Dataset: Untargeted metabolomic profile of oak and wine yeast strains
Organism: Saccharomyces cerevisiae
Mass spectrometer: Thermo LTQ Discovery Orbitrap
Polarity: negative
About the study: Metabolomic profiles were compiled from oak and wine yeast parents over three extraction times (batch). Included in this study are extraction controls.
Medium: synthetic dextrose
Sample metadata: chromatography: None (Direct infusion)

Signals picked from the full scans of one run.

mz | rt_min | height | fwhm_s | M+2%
656.338 | 0.62 | 4.2e5 | 5 | -
656.408 | 0.62 | 2.3e5 | 6 | -
164.107 | 0.62 | 5.7e4 | 5 | -
656.199 | 0.63 | 4.3e5 | 3 | -
656.394 | 0.63 | 3.8e5 | 4 | -
656.036 | 0.63 | 2.6e5 | 3 | -
164.037 | 0.63 | 9.3e4 | 6 | -
700.123 | 0.63 | 4.5e4 | 9 | -
72.938 | 0.63 | 3.3e4 | 2 | -
196.507 | 0.63 | 2.1e4 | 6 | -
656.488 | 0.64 | 3.3e5 | 5 | -
72.942 | 0.64 | 5.2e4 | 8 | -
655.833 | 0.64 | 4.5e5 | 3 | -
72.908 | 0.64 | 7.4e4 | 8 | -
486.195 | 0.64 | 4.8e4 | 5 | -
655.411 | 0.64 | 4.6e4 | 4 | -
655.933 | 0.65 | 4.1e5 | 3 | -
655.976 | 0.65 | 3.3e5 | 3 | -
655.471 | 0.65 | 1.7e5 | 2 | -
163.957 | 0.65 | 8.0e4 | 2 | -
326.612 | 0.65 | 6.2e4 | 4 | -
326.602 | 0.66 | 7.7e4 | 7 | -
656.213 | 0.67 | 3.2e5 | 3 | -
656.020 | 0.67 | 2.6e5 | 3 | -
655.776 | 0.67 | 1.5e5 | 5 | -
72.885 | 0.67 | 7.1e4 | 2 | -
163.978 | 0.67 | 5.3e4 | 5 | -
164.093 | 0.68 | 9.3e4 | 3 | -
164.161 | 0.68 | 8.5e4 | 2 | -
164.166 | 0.68 | 6.9e4 | 2 | -
656.855 | 0.68 | 6.7e4 | 2 | -
164.137 | 0.68 | 5.8e4 | 4 | -
164.154 | 0.68 | 5.3e4 | 7 | -
164.175 | 0.68 | 5.0e4 | 3 | -
72.949 | 0.68 | 4.7e4 | 3 | -
72.960 | 0.68 | 3.6e4 | 6 | -
656.433 | 0.69 | 4.3e5 | 3 | -
656.545 | 0.69 | 3.6e5 | 2 | -
656.767 | 0.69 | 1.1e5 | 4 | -
164.145 | 0.69 | 6.3e4 | 6 | -
72.964 | 0.69 | 5.8e4 | 2 | -
656.326 | 0.70 | 4.6e5 | 2 | -
656.372 | 0.70 | 4.1e5 | 3 | -
656.722 | 0.70 | 1.4e5 | 2 | -
164.132 | 0.70 | 5.8e4 | 3 | -
164.126 | 0.70 | 5.4e4 | 3 | -
72.945 | 0.70 | 3.8e4 | 8 | -
227.201 | 0.70 | 2.9e4 | 4 | -
72.953 | 0.71 | 4.1e4 | 7 | -
72.918 | 0.72 | 5.5e4 | 5 | -
655.959 | 0.72 | 2.3e5 | 6 | -
326.572 | 0.73 | 2.1e5 | 7 | -
